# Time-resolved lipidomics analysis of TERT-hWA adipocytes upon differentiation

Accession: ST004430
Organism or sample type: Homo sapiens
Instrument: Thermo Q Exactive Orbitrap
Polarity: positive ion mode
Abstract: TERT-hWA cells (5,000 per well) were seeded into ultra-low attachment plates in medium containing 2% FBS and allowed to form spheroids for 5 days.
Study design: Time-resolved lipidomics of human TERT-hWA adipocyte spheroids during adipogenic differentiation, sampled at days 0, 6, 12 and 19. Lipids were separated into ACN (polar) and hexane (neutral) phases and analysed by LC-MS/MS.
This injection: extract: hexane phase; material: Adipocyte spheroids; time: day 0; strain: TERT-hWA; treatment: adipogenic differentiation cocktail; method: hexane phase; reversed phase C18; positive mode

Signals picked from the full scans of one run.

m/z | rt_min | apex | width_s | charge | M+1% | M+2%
742.7624 | 6.05 | 3.3e4 | 16 | - | - | -
538.1457 | 6.09 | 1.7e5 | 40 | - | - | -
532.3924 | 6.09 | 9.9e4 | 56 | - | - | -
522.3117 | 6.09 | 8.4e4 | 48 | - | - | -
478.4106 | 6.09 | 8.2e4 | 51 | - | - | -
604.7908 | 6.09 | 5.6e4 | 416 | - | - | -
257.1364 | 6.09 | 2.7e4 | 16 | - | - | -
546.4078 | 6.14 | 1.1e5 | 54 | - | - | -
479.1789 | 6.14 | 1.1e5 | 49 | - | - | -
955.5710 | 6.14 | 1.0e5 | 11 | - | - | -
518.3765 | 6.14 | 9.5e4 | 49 | - | - | -
561.4271 | 6.14 | 7.7e4 | 56 | - | - | -
568.3252 | 6.14 | 5.9e4 | 62 | - | - | -
540.1432 | 6.14 | 5.4e4 | 40 | - | - | -
496.8273 | 6.14 | 3.7e4 | 201 | - | - | -
278.2694 | 6.14 | 2.8e4 | 27 | - | - | -
348.9906 | 6.14 | 2.7e4 | 16 | - | - | -
574.3902 | 6.18 | 1.6e5 | 11 | - | - | -
344.2074 | 6.18 | 3.1e4 | 24 | - | - | -
730.2459 | 6.23 | 1.0e5 | 13 | 1 | 69 | -
539.1462 | 6.23 | 7.7e4 | 49 | - | - | -
339.1419 | 6.23 | 3.0e4 | 35 | - | - | -
962.6360 | 6.27 | 1.6e5 | 19 | 1 | 59 | -
967.5919 | 6.27 | 1.2e5 | 19 | 1 | 67 | -
990.6680 | 6.27 | 6.9e4 | 16 | 1 | 61 | -
483.2913 | 6.27 | 4.5e4 | 48 | - | - | -
906.8270 | 6.27 | 3.1e4 | 16 | - | - | -
323.1905 | 6.27 | 2.7e4 | 16 | - | - | -
272.2588 | 6.32 | 4.3e4 | 101 | - | - | -
434.3851 | 6.32 | 3.2e4 | 11 | - | - | -
476.3527 | 6.36 | 1.8e5 | 11 | - | - | -
831.5756 | 6.36 | 7.6e4 | 62 | 1 | 50 | -
376.3424 | 6.36 | 4.2e4 | 40 | - | - | -
294.1920 | 6.36 | 2.9e4 | 29 | - | - | -
521.2699 | 6.40 | 8.0e4 | 13 | - | - | -
341.1577 | 6.40 | 4.2e4 | 75 | - | - | -
334.1862 | 6.40 | 3.4e4 | 97 | - | - | -
271.1904 | 6.40 | 3.0e4 | 13 | - | - | -
541.4514 | 6.45 | 4.0e4 | 37 | - | - | -
295.1520 | 6.45 | 3.6e4 | 67 | - | - | -
408.9193 | 6.45 | 3.5e4 | 43 | - | - | -
399.1785 | 6.45 | 3.2e4 | 29 | - | - | -
465.2988 | 6.49 | 7.2e4 | 11 | - | - | -
648.4272 | 6.49 | 6.9e4 | 11 | - | - | -
482.3248 | 6.49 | 5.4e4 | 43 | - | - | -
326.2541 | 6.49 | 3.0e4 | 11 | - | - | -
324.3265 | 6.54 | 1.7e5 | 13 | - | - | -
345.3368 | 6.54 | 4.6e4 | 40 | - | - | -
596.5105 | 6.54 | 4.5e4 | 21 | - | - | -
325.1627 | 6.54 | 3.7e4 | 50 | - | - | -
390.3947 | 6.54 | 3.6e4 | 21 | - | - | -
563.8219 | 6.58 | 3.9e4 | 56 | - | - | -
310.2231 | 6.58 | 3.7e4 | 85 | - | - | -
514.8762 | 6.58 | 3.5e4 | 53 | - | - | -
369.2430 | 6.63 | 1.8e5 | 11 | - | - | -
308.2074 | 6.63 | 3.0e4 | 27 | - | - | -
886.7692 | 6.67 | 4.2e4 | 24 | - | - | -
476.3737 | 6.67 | 3.7e4 | 24 | - | - | -
340.2120 | 6.67 | 2.8e4 | 21 | - | - | -
589.3896 | 6.71 | 1.9e5 | 11 | - | - | -
606.4168 | 6.71 | 1.8e5 | 11 | 1 | 45 | -
397.3318 | 6.71 | 9.5e4 | 11 | - | - | -
552.4840 | 6.71 | 6.0e4 | 21 | - | - | -
453.2994 | 6.71 | 3.9e4 | 13 | - | - | -
462.1472 | 6.71 | 3.0e4 | 35 | - | - | -
271.2272 | 6.71 | 2.8e4 | 37 | - | - | -
404.3318 | 6.76 | 1.4e5 | 11 | - | - | -
399.3477 | 6.76 | 4.5e4 | 43 | - | - | -
431.3163 | 6.76 | 4.0e4 | 13 | - | - | -
332.2435 | 6.76 | 3.2e4 | 35 | - | - | -
317.8859 | 6.76 | 2.8e4 | 48 | - | - | -
337.2352 | 6.80 | 3.6e4 | 83 | - | - | -
421.8894 | 6.80 | 3.3e4 | 29 | - | - | -
508.4583 | 6.85 | 1.0e5 | 16 | - | - | -
373.1398 | 6.85 | 5.3e4 | 574 | - | - | -
418.8103 | 6.85 | 4.2e4 | 174 | - | - | -
313.2355 | 6.85 | 3.5e4 | 45 | - | - | -
352.1034 | 6.85 | 3.1e4 | 35 | - | - | -
509.3257 | 6.89 | 6.1e4 | 24 | - | - | -
845.5918 | 6.89 | 4.1e4 | 24 | - | - | -
336.2384 | 6.89 | 3.9e4 | 136 | - | - | -
360.3243 | 6.94 | 1.0e5 | 11 | - | - | -
411.1725 | 6.94 | 3.7e4 | 64 | - | - | -
344.2074 | 6.94 | 3.3e4 | 32 | - | - | -
492.8855 | 6.94 | 2.9e4 | 27 | - | - | -
488.3955 | 6.98 | 1.6e5 | 32 | 1 | 34 | -
517.3323 | 6.98 | 1.1e5 | 11 | - | - | -
493.3509 | 7.02 | 1.4e5 | 29 | 1 | 29 | -
464.4318 | 7.02 | 1.2e5 | 16 | - | - | -
516.4269 | 7.02 | 1.2e5 | 32 | 1 | 39 | -
336.2023 | 7.02 | 3.3e4 | 48 | - | - | -
392.2657 | 7.02 | 3.2e4 | 35 | - | - | -
489.8766 | 7.02 | 2.7e4 | 56 | - | - | -
312.2531 | 7.07 | 4.5e4 | 397 | - | - | -
290.1602 | 7.07 | 3.4e4 | 40 | - | - | -
308.2073 | 7.07 | 3.3e4 | 27 | - | - | -
580.2289 | 7.11 | 1.6e5 | 27 | 1 | 47 | 25
490.3897 | 7.11 | 1.2e5 | 24 | 1 | 29 | -
326.3422 | 7.11 | 1.2e5 | 53 | - | - | -
467.3141 | 7.11 | 1.1e5 | 29 | - | - | -
480.3542 | 7.11 | 7.5e4 | 50 | - | - | -
371.1015 | 7.11 | 5.0e4 | 37 | - | - | -
285.1313 | 7.11 | 3.9e4 | 101 | - | - | -
327.3817 | 7.11 | 3.7e4 | 24 | - | - | -
352.2333 | 7.11 | 3.7e4 | 118 | - | - | -
360.2384 | 7.11 | 3.5e4 | 91 | - | - | -
458.4212 | 7.11 | 3.2e4 | 24 | - | - | -
445.3320 | 7.16 | 1.2e5 | 32 | 1 | 29 | -
288.2173 | 7.16 | 4.9e4 | 292 | - | - | -
407.3342 | 7.16 | 3.6e4 | 11 | - | - | -
294.1918 | 7.16 | 3.0e4 | 29 | - | - | -
541.2960 | 7.20 | 1.0e5 | 11 | - | - | -
340.3579 | 7.20 | 6.0e4 | 27 | - | - | -
631.8094 | 7.20 | 3.6e4 | 13 | - | - | -
320.2437 | 7.20 | 3.2e4 | 35 | - | - | -
330.2641 | 7.20 | 2.9e4 | 37 | - | - | -
420.4054 | 7.25 | 1.7e5 | 16 | - | - | -
687.4155 | 7.25 | 1.7e5 | 11 | - | - | -
640.8345 | 7.25 | 7.0e4 | 491 | - | - | -
1166.7482 | 7.25 | 6.4e4 | 11 | - | - | -
448.4004 | 7.25 | 5.4e4 | 43 | - | - | -
1159.6856 | 7.29 | 1.2e5 | 13 | 1 | 82 | -
1138.7568 | 7.29 | 1.0e5 | 11 | 1 | 76 | -
901.6528 | 7.29 | 5.3e4 | 21 | 1 | 71 | -
360.8508 | 7.29 | 5.2e4 | 526 | - | - | -
439.3584 | 7.29 | 3.4e4 | 13 | - | - | -
742.7626 | 7.29 | 3.4e4 | 75 | - | - | -
492.3760 | 7.33 | 8.4e4 | 35 | - | - | -
364.2338 | 7.33 | 5.0e4 | 408 | - | - | -
567.8929 | 7.33 | 4.3e4 | 29 | - | - | -
348.2386 | 7.33 | 3.6e4 | 93 | - | - | -
404.2649 | 7.33 | 3.6e4 | 75 | - | - | -
406.2442 | 7.33 | 3.5e4 | 123 | - | - | -
447.3221 | 7.38 | 1.0e5 | 37 | - | - | -
606.7879 | 7.38 | 5.0e4 | 400 | - | - | -
492.3679 | 7.42 | 1.1e5 | 40 | - | - | -
469.2949 | 7.42 | 9.5e4 | 40 | - | - | -
469.3020 | 7.42 | 7.4e4 | 37 | - | - | -
468.8157 | 7.42 | 6.7e4 | 397 | - | - | -
492.4636 | 7.42 | 6.1e4 | 16 | - | - | -
580.4584 | 7.42 | 5.2e4 | 35 | - | - | -
887.6376 | 7.42 | 4.4e4 | 24 | - | - | -
781.4659 | 7.42 | 4.2e4 | 13 | - | - | -
300.1810 | 7.42 | 4.0e4 | 397 | - | - | -
322.2953 | 7.42 | 3.8e4 | 24 | - | - | -
316.2486 | 7.42 | 3.6e4 | 212 | - | - | -
688.7632 | 7.42 | 3.1e4 | 62 | - | - | -
694.4602 | 7.47 | 1.4e5 | 8 | - | - | -
931.6438 | 7.47 | 1.4e5 | 21 | 1 | 58 | -
537.3179 | 7.47 | 7.1e4 | 21 | - | - | -
910.7145 | 7.47 | 7.0e4 | 16 | - | - | -
534.4161 | 7.47 | 6.7e4 | 37 | - | - | -
549.3370 | 7.47 | 6.1e4 | 16 | - | - | -
505.4008 | 7.47 | 4.6e4 | 35 | - | - | -
276.2174 | 7.47 | 3.7e4 | 279 | - | - | -
420.2603 | 7.47 | 3.4e4 | 59 | - | - | -
628.1952 | 7.47 | 3.4e4 | 43 | - | - | -
377.3268 | 7.47 | 3.1e4 | 45 | - | - | -
376.3789 | 7.51 | 1.0e5 | 16 | - | - | -
447.3735 | 7.51 | 1.0e5 | 37 | - | - | -
469.3647 | 7.51 | 9.6e4 | 43 | 1 | 32 | -
289.1799 | 7.51 | 7.9e4 | 37 | - | - | -
708.8208 | 7.51 | 5.3e4 | 333 | - | - | -
747.4818 | 7.51 | 4.4e4 | 16 | - | - | -
447.3891 | 7.51 | 4.1e4 | 24 | - | - | -
359.8594 | 7.51 | 3.7e4 | 78 | - | - | -
252.1809 | 7.51 | 3.4e4 | 32 | - | - | -
459.2541 | 7.56 | 1.6e5 | 8 | - | - | -
420.2903 | 7.56 | 1.6e5 | 11 | - | - | -
609.3351 | 7.56 | 9.2e4 | 11 | - | - | -
572.8476 | 7.56 | 9.1e4 | 389 | - | - | -
349.2375 | 7.56 | 5.2e4 | 35 | - | - | -
376.2335 | 7.56 | 4.7e4 | 295 | - | - | -
349.0606 | 7.56 | 3.8e4 | 104 | - | - | -
702.5369 | 7.56 | 2.9e4 | 16 | - | - | -
495.8344 | 7.60 | 4.0e4 | 202 | - | - | -
421.3105 | 7.65 | 1.9e5 | 11 | - | - | -
472.4379 | 7.69 | 1.8e5 | 13 | - | - | -
444.4056 | 7.69 | 1.6e5 | 16 | 1 | 32 | -
427.3801 | 7.69 | 9.8e4 | 13 | - | - | -
696.4758 | 7.69 | 7.3e4 | 13 | - | - | -
724.5071 | 7.69 | 5.9e4 | 16 | - | - | -
388.2548 | 7.69 | 3.9e4 | 127 | - | - | -
430.3903 | 7.69 | 3.8e4 | 29 | - | - | -
508.8573 | 7.69 | 3.6e4 | 93 | - | - | -
340.3578 | 7.74 | 1.8e5 | 13 | - | - | -
493.3708 | 7.74 | 5.8e4 | 29 | - | - | -
393.2882 | 7.74 | 5.6e4 | 64 | - | - | -
557.4461 | 7.74 | 3.7e4 | 113 | - | - | -
302.2330 | 7.74 | 3.7e4 | 113 | - | - | -
330.2641 | 7.74 | 3.4e4 | 72 | - | - | -
307.1906 | 7.78 | 1.7e5 | 16 | - | - | -
649.4025 | 7.78 | 1.7e5 | 11 | - | - | -
521.4404 | 7.78 | 1.2e5 | 43 | - | - | -
536.1665 | 7.78 | 5.2e4 | 166 | - | - | -
348.2387 | 7.78 | 3.5e4 | 102 | - | - | -
281.2114 | 7.78 | 3.4e4 | 32 | - | - | -
392.2653 | 7.78 | 2.6e4 | 29 | - | - | -
544.4372 | 7.83 | 1.1e5 | 11 | - | - | -
893.6858 | 7.83 | 6.9e4 | 30 | - | - | -
